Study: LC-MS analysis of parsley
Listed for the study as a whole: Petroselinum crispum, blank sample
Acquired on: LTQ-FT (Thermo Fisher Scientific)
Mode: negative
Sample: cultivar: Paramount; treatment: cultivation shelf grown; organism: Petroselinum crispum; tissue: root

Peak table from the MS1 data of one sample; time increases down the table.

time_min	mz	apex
97.82	787.4395	4.4e3
97.82	560.3265	3.0e3
98.13	844.9423	2.8e3
98.74	605.1407	3.3e3
99.36	605.1476	4.4e3
99.36	563.8414	4.2e3
100.61	518.8391	3.9e3
100.61	331.2478	3.5e3
100.91	522.3040	3.1e3
100.91	444.9762	2.8e3
101.22	481.1350	4.0e3
101.22	596.2789	4.0e3
101.22	518.0913	3.7e3
101.22	659.5255	3.2e3
101.52	610.5722	3.9e3
101.52	563.8362	3.8e3
101.52	313.2413	3.0e3
102.43	505.2084	2.1e3
102.74	442.2894	4.2e3
102.74	479.3227	4.0e3
102.74	447.2396	3.7e3
103.04	643.3203	4.4e3
103.04	633.2920	3.9e3
103.04	424.2735	3.5e3
103.04	444.9716	2.8e3
103.35	516.9765	4.3e3
103.35	503.2081	4.1e3
103.35	520.3375	4.1e3
103.35	297.1534	3.3e3
103.35	846.0792	2.4e3
103.66	498.3468	4.2e3
103.96	466.3024	4.1e3
104.27	825.5264	2.5e3
104.57	748.6493	3.5e3
104.57	701.5551	2.8e3
104.57	482.1041	2.6e3
